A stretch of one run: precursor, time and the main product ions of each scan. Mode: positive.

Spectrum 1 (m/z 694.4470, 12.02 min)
144.0796  2719
166.0867  2489
173.0080  2350
201.9451  2120
236.1519  2074
285.1788  2258
289.2261  2580
337.0995  2489
395.2924  2258
504.7931  2165
522.9785  2396
545.8661  2580
636.2451  2165
691.3127  2258
691.9722  2074
692.4277  2165
692.6267  2534
694.4467  9999

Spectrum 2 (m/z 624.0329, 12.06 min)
289.9436  208
290.9255  235
329.9543  230
331.9548  223
351.9580  311
352.9488  273
371.9692  238
393.9672  652
413.9766  304
455.9884  459
475.9935  410
477.9874  561
540.0048  1542
541.0068  223
558.0178  388
602.0215  203
622.0282  9999
624.0350  208

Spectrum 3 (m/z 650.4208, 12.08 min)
107.9642  943
226.9549  842
309.2179  926
315.0016  1178
354.3873  943
365.2555  1027
378.9216  1027
380.1934  859
428.0131  959
430.0701  993
515.0076  909
519.8375  842
570.8784  943
580.8215  892
582.0356  926
582.8089  993
647.5697  959
650.4216  9999

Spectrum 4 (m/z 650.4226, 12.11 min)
200.9451  1503
226.9499  1330
243.1547  1774
250.9498  1256
264.2657  1256
283.2697  1232
293.9157  1452
316.8943  1503
355.9513  1330
363.1894  1452
397.2654  1355
424.9554  1256
451.8463  1478
527.2974  1379
579.7863  1921
603.7693  1503
647.4402  1601
650.4187  9999

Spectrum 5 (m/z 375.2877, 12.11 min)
174.9874  460
185.9262  1187
239.1094  638
251.2337  861
255.9113  920
268.9319  653
291.8381  712
294.9300  668
331.2096  549
335.0272  875
345.2455  608
357.8086  861
375.2838  9999

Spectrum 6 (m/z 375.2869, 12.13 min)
121.0976  445
138.0944  445
190.9639  395
193.0958  739
269.8825  425
275.0863  263
308.9844  395
310.9002  374
313.2100  455
328.2498  617
341.2265  597
351.2285  506
352.0085  567
354.1850  567
366.8816  688
371.1443  253
373.2637  506
375.2856  9999

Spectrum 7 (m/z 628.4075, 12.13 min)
135.0083  712
173.0735  1099
216.9195  531
235.1712  555
270.9200  555
309.2216  616
315.0018  580
325.8816  737
347.1302  543
349.9243  555
376.9796  761
382.1519  604
434.8256  628
519.9063  701
578.4309  543
583.4003  676
602.0346  580
628.4031  9999

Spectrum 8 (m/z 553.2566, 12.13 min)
193.0598  1474
262.9224  1037
266.9610  1428
289.1076  1175
298.3440  1267
307.9734  1060
318.1995  1060
319.9272  1129
354.8820  1106
369.1570  1175
373.8600  1405
380.8751  1313
392.9968  1060
397.2654  1244
420.1826  1083
551.5159  1360
551.6314  2281
553.2534  9999

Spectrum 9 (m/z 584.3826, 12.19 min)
134.9991  533
200.9536  575
214.9629  543
224.1483  690
264.9228  575
278.1712  648
311.7464  575
359.0292  522
408.0074  554
432.8896  543
444.8593  606
448.9404  616
464.3179  543
520.8141  460
544.5510  491
582.3514  731
582.4056  575
584.3779  9999

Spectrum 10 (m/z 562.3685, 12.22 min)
133.0911  881
135.0082  900
203.1402  1130
221.1400  1149
264.2558  900
294.9366  1226
309.1898  1034
311.1983  1073
311.2439  1609
311.3036  900
331.9958  939
339.2696  1149
347.8052  1781
362.8555  939
424.8976  1130
492.8141  996
560.3773  1073
562.3685  9999

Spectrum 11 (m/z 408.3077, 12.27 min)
136.0742  1377
150.0895  3115
164.1078  1579
178.1184  2573
184.0776  2710
206.1505  3520
221.1737  8734
222.1755  3498
229.1609  1512
236.1601  3159
237.1670  2145
248.1627  3545
249.1591  2054
250.1786  9999
251.1802  1828
266.1719  6928
323.0065  1444
406.2925  2866

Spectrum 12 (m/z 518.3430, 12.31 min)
107.9616  421
128.9589  544
135.0042  503
236.9723  606
312.9669  400
336.9278  482
390.9243  400
457.3243  452
472.2769  626
473.2202  554
476.3121  965
477.3203  544
507.3537  647
515.3149  554
515.3766  1406
516.3966  1776
516.4451  513
518.3450  9999

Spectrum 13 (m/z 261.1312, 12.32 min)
107.9637  352
135.0037  589
162.9774  431
203.1460  642
222.1506  273
222.1802  281
228.8659  299
240.2000  440
259.0889  299
259.1177  325
261.1302  9999

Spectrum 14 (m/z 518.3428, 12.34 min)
143.0138  733
161.0269  811
203.1432  904
210.1869  1186
265.9377  842
308.8927  951
338.1783  733
353.2455  983
385.0715  873
447.1207  702
470.9112  842
475.3290  796
478.0859  998
480.3513  1045
492.3154  936
515.3946  967
516.3823  1232
518.3403  9999

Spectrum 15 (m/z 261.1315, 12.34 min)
140.9152  503
184.8883  455
203.1318  383
222.1736  1282
224.2289  443
243.2075  491
245.9339  347
259.0889  503
259.2780  635
261.1302  9999

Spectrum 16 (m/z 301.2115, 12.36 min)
118.1006  787
119.0867  608
123.1231  704
131.1035  918
140.1531  656
154.9955  656
189.0080  776
216.2048  776
221.1727  823
223.2345  752
239.2417  704
240.2740  561
257.2482  763
258.2519  3281
276.2560  656
277.2591  680
299.2211  597
301.2115  9999

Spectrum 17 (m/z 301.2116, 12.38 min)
108.0836  679
109.0957  525
125.0874  633
134.0964  695
140.8891  1003
154.1319  895
221.9132  525
222.2305  695
256.1818  571
257.2455  1435
257.8441  617
258.2487  2871
258.2798  787
259.2558  1528
276.2583  803
282.2856  663
285.1685  617
301.2102  9999

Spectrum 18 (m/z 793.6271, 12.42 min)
150.0854  1439
164.1058  1631
178.1165  1943
180.0986  841
194.1147  893
206.1505  1006
220.1656  1830
221.1746  4145
222.1802  1171
236.1617  1310
248.1624  1188
250.1776  7162
251.1785  1318
266.1728  2324
295.1759  1570
362.3008  1223
408.3077  9999
409.3082  2610

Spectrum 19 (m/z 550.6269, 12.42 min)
115.9605  1279
250.1682  1063
252.0954  1561
266.1843  1193
270.2912  1041
297.1521  1345
298.3443  1258
338.1854  1236
407.2880  1279
418.7868  1692
429.3357  1041
429.9792  1041
435.3110  1279
483.8425  1041
508.3135  1063
510.9553  1019
548.6127  1084
550.6251  9999

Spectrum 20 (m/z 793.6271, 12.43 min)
135.0013  1544
138.0569  1099
166.0829  1019
184.0754  1194
221.1731  8500
222.1840  2549
236.1653  1863
248.1579  1688
250.1785  9999
251.1798  2595
266.1702  3549
362.3017  2817
363.3007  1767
385.2665  1083
408.3080  8134
409.3123  4108
410.3104  3852
790.6290  1688

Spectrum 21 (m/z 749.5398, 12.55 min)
167.9785  517
181.1593  573
184.0693  752
184.8992  648
185.0770  799
243.9375  705
248.2396  536
281.1267  620
327.2330  827
350.3080  648
419.8060  554
481.9056  517
554.8540  526
589.5475  545
635.4124  517
661.3166  526
733.5338  554
749.5353  9999

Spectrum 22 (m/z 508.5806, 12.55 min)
134.9968  1081
256.2649  987
256.2968  987
270.3209  873
328.0012  759
333.2956  968
375.8445  1157
393.2889  797
395.8150  835
399.9157  911
407.1639  929
426.2612  1138
464.9832  987
493.3803  1044
506.0914  797
506.5163  816
506.5566  1081
508.5798  9999

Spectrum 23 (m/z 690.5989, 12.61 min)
135.0024  472
158.9627  851
184.0681  518
217.1013  481
226.9520  657
332.2944  6039
332.9577  463
333.2979  925
334.3042  666
380.2325  583
381.2963  9999
381.3510  463
382.3004  2590
383.1953  481
383.3019  842
513.9427  527
688.6024  555
688.6624  481

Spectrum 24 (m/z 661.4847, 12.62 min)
107.9679  460
134.9991  469
168.0882  559
210.9147  496
217.1042  433
359.2112  541
361.2464  442
377.3159  523
381.2953  812
390.9873  487
464.9960  505
477.3204  469
592.5031  739
617.1936  532
617.9800  478
640.0109  478
659.4651  469
661.4872  9999

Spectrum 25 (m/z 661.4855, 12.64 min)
150.1260  701
158.9727  776
187.1439  688
237.0796  738
302.0716  626
305.1336  713
306.1879  889
413.9384  613
505.3300  676
548.4318  663
594.8245  701
629.6411  688
646.6125  651
653.8145  914
659.4119  688
659.4907  914
659.9814  713
661.4825  9999

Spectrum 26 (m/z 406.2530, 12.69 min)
119.0844  726
134.0896  193
135.0018  193
135.1147  216
167.1322  196
184.0726  912
196.1118  3015
200.9520  243
210.1304  327
211.1372  233
264.2668  1310
320.3082  199
321.2813  206
390.2159  429
391.2242  250
398.3354  297
399.8480  230
406.2517  9999

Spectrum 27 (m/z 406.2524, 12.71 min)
98.9832  417
121.1012  431
124.9985  584
135.0037  947
184.0716  2568
185.0754  445
196.1121  2254
197.1142  424
228.9439  417
249.2597  473
264.2695  2018
265.2750  445
312.2000  404
359.3009  431
389.8272  410
391.2191  410
399.3387  410
406.2523  9999

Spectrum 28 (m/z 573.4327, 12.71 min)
135.0046  1454
147.1030  794
192.9216  834
197.1490  754
226.9460  538
231.0237  525
253.2883  700
298.9424  660
305.1718  619
346.2743  592
437.1819  565
439.8074  767
553.3641  646
553.6778  942
554.0197  875
557.3553  565
571.4210  794
573.4311  9999

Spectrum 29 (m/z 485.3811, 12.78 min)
107.9638  1411
200.9509  1335
270.0659  1234
280.8933  957
322.3455  1058
348.1510  1335
455.2374  1033
455.3266  1310
461.2914  1033
462.0312  1461
463.3497  1234
465.3696  1008
467.3079  1058
481.3118  1033
483.3307  1688
483.5283  1864
483.8651  1485
485.3821  9999

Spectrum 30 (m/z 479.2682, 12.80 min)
191.0438  727
200.9509  921
256.9599  969
260.8411  695
278.9121  807
281.9182  1001
298.3372  775
348.8345  695
381.3161  759
439.3027  695
441.2988  1082
445.4391  1066
448.2789  807
456.3335  937
476.3333  872
476.4079  775
477.3379  2358
479.2675  9999

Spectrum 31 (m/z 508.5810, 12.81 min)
90.9745  633
166.0944  862
176.0290  903
218.9556  579
226.9581  566
238.2516  593
256.2904  660
301.9022  727
303.9042  1011
343.1226  755
381.2888  674
447.1966  579
461.3126  593
464.3225  620
487.8393  1078
504.1899  593
506.4716  606
508.5827  9999

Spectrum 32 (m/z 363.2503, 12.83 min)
90.9746  1097
158.9646  2014
167.1245  431
184.0715  989
196.1137  1097
208.9711  863
226.9523  1061
236.9233  558
239.0540  828
251.1317  1996
264.2625  485
302.2550  720
361.2995  935
363.2488  9999

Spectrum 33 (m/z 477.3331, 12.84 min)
118.9956  1033
135.0061  1013
149.1352  841
184.0774  937
209.0775  822
258.1480  1013
270.9771  1950
326.8956  784
390.2832  1013
413.2746  765
416.3105  1625
433.3123  1128
435.2699  803
436.3085  1205
459.3483  918
473.3156  822
475.3182  2485
477.3339  9999

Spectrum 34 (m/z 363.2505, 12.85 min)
149.0355  305
158.9624  549
159.9704  323
163.1400  401
167.0344  410
209.9762  445
226.9521  1037
227.9484  349
231.1719  558
251.1241  1918
253.1362  506
260.9277  445
269.2486  392
273.1389  488
280.1131  323
287.2328  479
360.9550  384
363.2497  9999

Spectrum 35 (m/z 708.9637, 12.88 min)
117.0948  983
173.0760  830
184.0718  1328
185.0779  958
216.9310  804
268.2012  741
294.8716  920
297.3099  741
336.9385  881
370.9178  894
374.9071  970
505.8844  754
565.5487  958
615.4291  779
640.8362  920
705.5737  1686
706.5846  1482
708.9631  9999

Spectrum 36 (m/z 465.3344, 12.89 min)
181.1538  806
200.9563  772
203.1374  1040
215.1788  973
226.9398  1225
299.1693  1158
330.9106  990
381.9105  1023
406.9908  872
422.2721  856
425.2834  923
444.8172  1225
445.3042  889
447.3350  788
451.3174  788
462.3300  1124
463.3318  2030
465.3326  9999

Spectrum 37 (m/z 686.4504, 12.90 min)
135.0090  295
151.1298  311
158.9651  274
179.1238  332
216.9224  379
226.9518  827
250.9151  285
466.9677  290
505.8086  321
516.3094  290
542.4863  274
619.5194  295
620.6642  395
676.9612  337
682.9136  290
683.9854  316
684.6414  474
686.4473  9999

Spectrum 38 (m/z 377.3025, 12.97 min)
109.1076  1330
135.0057  1348
150.1304  1081
158.9598  1015
174.9503  1081
226.9573  1098
233.9156  848
244.1739  765
252.8738  499
331.1090  782
334.3159  682
371.4292  699
373.2841  433
375.2583  799
375.2736  582
375.3673  599
377.3042  9999

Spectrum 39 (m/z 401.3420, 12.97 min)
105.0731  1183
120.0917  1262
125.0024  1065
157.1068  1183
184.0763  3017
188.1279  1322
219.9816  1164
229.9360  1045
233.2373  1105
265.2180  1380
265.2731  1124
271.2120  1124
342.3018  1084
365.3183  1183
379.2563  1322
399.2685  1697
399.3288  1341
401.3465  9999

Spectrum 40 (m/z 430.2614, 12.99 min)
158.9565  286
204.9372  293
223.9163  321
226.9535  956
263.1800  307
320.8572  419
358.3064  9999
359.2069  370
359.3106  2199
361.3034  293
391.2592  398
392.1021  314
394.2895  1006
395.2902  321
396.2843  468
397.7141  321
428.2978  475
430.2611  1627

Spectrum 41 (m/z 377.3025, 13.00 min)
128.9545  627
135.0010  941
184.0694  627
184.9426  778
209.1439  832
210.0490  546
240.9689  478
243.9408  709
260.8894  709
310.9952  668
317.2839  1460
334.2994  832
335.3154  914
360.2752  395
364.3665  818
375.2546  778
375.3199  505
377.3012  9999

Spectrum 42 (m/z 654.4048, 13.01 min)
135.0015  1378
164.0068  1294
207.1254  1440
214.9690  1378
227.0092  1315
270.9759  2108
316.8486  1315
340.2166  1252
516.9116  1440
577.4076  1294
598.3726  1357
598.8945  1337
619.8817  1754
620.4097  9999
620.9108  5927
621.4122  3132
621.9086  1357
622.4158  1232

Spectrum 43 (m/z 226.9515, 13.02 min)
59.0370  6051
97.0974  5925
111.1131  5185
118.9717  9010
143.0826  6171
152.1077  4074
155.0723  9999
173.1049  5802
175.1481  5557
182.8939  4940
184.1989  8028
186.9860  3211
210.1119  4445
225.1417  5679
225.2309  4197

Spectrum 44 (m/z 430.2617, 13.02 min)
140.1461  1326
158.9652  1180
184.0773  1566
190.0956  1373
203.1886  1542
207.0909  2048
226.9497  4650
294.9539  1133
358.3094  9999
359.3101  1470
387.2303  1373
389.2224  1470
391.7787  1566
394.2828  1157
397.2813  1662
414.9472  1084
427.2931  988
430.2597  3132

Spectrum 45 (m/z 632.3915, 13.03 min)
216.9166  1190
226.9552  1515
245.9839  1450
329.1592  1255
331.1010  1255
331.2205  1255
493.4190  4653
494.4247  1839
498.8993  2121
551.3248  1385
598.3987  9999
598.8956  8290
599.2983  1169
599.3995  2077
599.8840  1559
600.3853  1277
609.3768  1190
629.3665  1277

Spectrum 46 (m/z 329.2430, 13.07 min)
110.1063  1038
120.9794  554
150.1357  531
159.1183  784
161.1330  657
177.0867  611
243.9343  450
252.8640  415
261.1303  807
268.2789  969
285.2763  1268
286.2804  1846
289.1482  588
289.2430  450
298.1412  646
320.2085  577
327.2228  1384
329.2421  9999

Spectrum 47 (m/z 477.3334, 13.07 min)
171.0997  760
193.1594  774
226.9520  620
231.1326  901
315.2244  845
319.0165  873
332.2608  591
348.8827  944
412.2961  788
434.2822  606
439.2733  704
446.3173  774
464.5110  633
474.3893  1295
474.8018  788
475.3209  6591
475.3916  1422
477.3298  9999

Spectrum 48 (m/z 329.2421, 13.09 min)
110.1021  1410
119.0868  933
142.1298  972
177.0470  1028
261.9543  743
263.1378  1105
271.2444  1142
272.2451  972
283.1157  819
285.2694  895
286.2813  1448
286.3193  991
289.1483  1105
289.2498  762
312.1121  819
327.2198  2152
327.3347  1162
329.2420  9999

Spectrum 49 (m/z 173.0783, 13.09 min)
134.0919  1145
143.0757  1104
145.0848  1043
160.0989  1268
173.0788  9999

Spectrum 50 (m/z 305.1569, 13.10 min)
212.2434  1109
216.9020  842
236.9846  1027
263.1992  1129
285.2730  493
303.1206  924
303.1899  1252
305.1600  9999

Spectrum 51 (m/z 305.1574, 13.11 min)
108.0548  977
115.8449  517
137.1280  824
260.8958  1207
261.1852  671
263.1573  939
303.2698  747
305.1558  9999

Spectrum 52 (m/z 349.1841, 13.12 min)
175.0323  1252
184.0743  848
198.1788  983
203.0724  462
217.0047  828
264.2712  1849
264.2950  1002
305.1616  1041
334.1429  559
345.1829  713
347.1713  771
347.3419  1079
349.1796  9999

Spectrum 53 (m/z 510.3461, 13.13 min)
150.1334  112
163.1452  140
170.1951  142
170.9593  121
226.9504  128
257.3015  154
276.1504  124
306.8884  147
336.9280  117
465.3352  140
471.2916  229
493.5573  114
499.8489  124
500.3497  131
501.3563  147
507.3350  168
508.5807  2634
510.3458  9999

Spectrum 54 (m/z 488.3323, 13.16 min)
129.9870  280
135.0061  239
158.9668  207
216.9195  211
226.9527  296
236.9294  219
268.9386  227
286.2486  243
292.8999  247
352.8894  211
358.3133  219
420.8791  381
446.3232  235
470.8379  219
477.8510  227
485.4465  207
486.3853  211
488.3308  9999

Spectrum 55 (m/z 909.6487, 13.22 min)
129.9893  409
226.9491  422
228.0207  429
259.9258  409
300.9833  436
389.1871  436
536.0349  409
631.5003  402
656.5979  402
661.5367  402
715.8859  409
774.5541  693
775.5464  561
825.5562  422
835.6683  512
837.6669  582
884.3387  402
909.6478  9999

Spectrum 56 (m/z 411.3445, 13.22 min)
105.0860  1106
121.0999  1239
150.1236  1327
161.1330  1416
184.0857  1217
185.0805  1372
206.8876  1150
234.0130  973
295.9221  973
296.8930  1128
297.9008  1040
319.3043  995
366.2111  1106
367.4270  995
392.3620  1372
409.1534  929
409.3676  1593
411.3437  9999

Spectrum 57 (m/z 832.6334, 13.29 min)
146.9834  1706
158.9627  1086
184.0738  1969
200.9513  1125
217.1072  621
264.2764  679
270.9814  582
360.3213  1125
461.3296  621
491.3225  592
494.4684  640
494.5699  2192
495.2992  9999
496.3031  2571
652.5907  2134
653.6089  1106
776.5837  1009
777.6067  669

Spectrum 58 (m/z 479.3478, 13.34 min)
135.0061  662
136.0000  676
173.0791  742
195.1006  649
198.0388  729
218.9145  662
237.9508  609
256.1344  676
270.9726  662
362.8674  596
391.1883  583
394.2570  1139
456.8099  834
461.3293  702
476.3212  649
477.3328  4755
477.4294  755
479.3477  9999

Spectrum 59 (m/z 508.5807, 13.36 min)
176.9518  426
216.9226  402
223.0951  442
226.9492  451
235.0555  451
256.2997  426
257.2952  385
353.9082  385
376.3040  418
424.2095  410
448.2328  590
449.1940  451
453.2312  467
469.3495  451
506.3530  713
506.4225  435
506.5487  385
508.5820  9999

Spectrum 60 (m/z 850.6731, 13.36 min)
150.1237  1531
228.0389  1505
244.9769  1582
270.9792  1990
278.0919  1327
282.2860  1454
304.9774  1377
311.9225  1402
313.1962  1327
329.1883  1505
336.9208  1709
349.2325  1327
461.3642  1938
474.9410  1402
510.6053  1683
712.8916  1377
763.6116  1428
850.6794  9999

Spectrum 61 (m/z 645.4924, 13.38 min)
122.0962  242
150.1258  501
151.1348  210
164.0080  287
243.9468  259
244.8833  303
264.2559  218
285.2696  246
311.9890  271
315.0054  238
325.2389  214
338.9438  238
340.1476  254
508.9244  214
601.4880  206
643.4299  550
643.5887  259
645.4897  9999

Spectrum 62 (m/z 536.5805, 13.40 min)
135.0107  1014
167.1091  994
216.9342  1400
254.1094  1136
270.9921  1136
284.2938  1501
284.3310  1664
302.3000  1400
336.9352  1846
384.0529  1318
423.9469  1055
467.4454  1116
471.9700  1197
475.3224  1481
496.2756  1278
533.3197  1177
534.4049  1156
536.5797  9999

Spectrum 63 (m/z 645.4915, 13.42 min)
135.0984  2198
150.1271  9428
158.9650  1166
189.1310  1224
217.1128  1128
226.9536  2313
269.2158  1166
325.1991  1243
345.2214  1452
347.1819  1185
349.8607  1319
377.2652  1510
386.3023  1128
407.0346  1147
557.5381  1109
576.8902  1205
643.4219  1243
645.4879  9999

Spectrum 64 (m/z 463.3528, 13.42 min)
129.9892  1267
135.0036  1131
136.1089  928
184.0706  1153
207.0219  995
215.1437  1628
254.9823  1289
270.9897  1063
327.0896  1108
336.9275  1222
378.3329  950
400.3850  1380
405.3463  1312
447.4107  1199
451.8333  1922
461.3396  5771
461.4150  1018
463.3509  9999

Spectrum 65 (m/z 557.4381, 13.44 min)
129.9824  374
134.9984  432
150.1273  304
150.9782  336
271.1263  272
284.9066  272
294.9436  278
336.9243  278
352.9025  470
354.0576  374
354.9006  368
372.9023  352
420.9034  272
422.8901  288
423.9467  315
489.3347  262
519.3120  256
557.4371  9999

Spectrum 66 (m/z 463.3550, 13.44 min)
134.9991  1041
139.9953  1153
226.9549  1267
240.9655  1289
243.9436  1063
246.0556  1335
260.9515  1380
262.9473  1063
270.9732  1063
329.9033  1086
393.1940  1538
393.2887  1018
397.7891  1289
460.3773  2895
461.3410  4231
461.3823  2827
461.8254  1041
463.3530  9999

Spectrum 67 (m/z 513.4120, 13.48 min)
115.0239  802
133.9791  542
150.1285  899
163.0741  704
184.8884  672
226.9537  1008
243.9427  563
244.9770  1202
256.2938  574
309.9748  563
376.9915  682
444.3773  650
473.3376  563
475.3501  553
510.3206  910
510.5842  1116
511.3938  563
513.4113  9999

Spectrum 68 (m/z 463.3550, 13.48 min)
135.0008  1056
158.9664  751
195.9884  516
200.9538  493
307.9738  469
336.9208  598
357.8918  646
374.1682  575
398.8978  469
443.3291  751
452.7992  763
453.8246  704
460.3345  810
460.3872  610
461.2573  528
461.3391  4389
461.3875  505
463.3525  9999

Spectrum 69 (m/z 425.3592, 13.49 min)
135.0039  1147
150.1285  605
156.9817  584
161.0977  771
172.9899  532
201.1570  375
204.1744  657
219.0972  355
270.9692  584
289.9071  396
295.2379  344
296.9194  428
365.3130  594
379.2865  636
405.1507  500
423.3236  459
423.3655  480
425.3611  9999

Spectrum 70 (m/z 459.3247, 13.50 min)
107.0888  3713
132.0076  2142
189.1423  2285
232.0687  3286
252.9624  1999
265.9607  4475
321.2562  1904
331.1592  2285
350.2002  2571
354.2677  2047
386.3506  2142
387.3341  2428
394.2844  2285
403.2461  3047
418.3355  1999
457.3059  2285
457.4015  2190
459.3214  9999

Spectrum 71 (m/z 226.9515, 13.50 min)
90.9754  6453
98.9595  5948
100.9572  6709
111.1194  4936
118.9652  5316
143.9579  6076
158.9623  9367
168.0727  5696
182.0874  6076
183.1335  7341
184.1017  3923
185.2078  6453
210.1148  9367
225.0970  4555
225.1345  9999

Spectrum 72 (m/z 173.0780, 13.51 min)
135.1056  422
145.0739  893
158.0932  1055
159.1058  958
173.0773  9999

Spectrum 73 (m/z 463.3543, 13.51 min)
135.0057  793
141.0216  654
190.9255  723
226.9491  751
244.0401  668
252.7566  779
270.9808  1168
308.8543  751
328.9607  862
394.3198  709
423.3203  723
442.3698  820
442.8345  834
459.2375  654
460.3343  779
460.3702  1099
461.3404  5048
463.3513  9999

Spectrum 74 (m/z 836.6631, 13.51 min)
150.1260  644
173.0794  1545
184.0719  1642
226.9537  848
244.9737  804
335.2460  933
411.1937  644
411.8801  644
463.9109  665
494.5614  837
652.6006  2060
653.6001  1459
701.7971  815
702.8625  1073
752.6135  676
776.5918  762
834.6428  1299
836.6566  9999

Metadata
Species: Veillonella oral taxon 158
Mass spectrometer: maXis
Sample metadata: material: biofilm extract
Dataset: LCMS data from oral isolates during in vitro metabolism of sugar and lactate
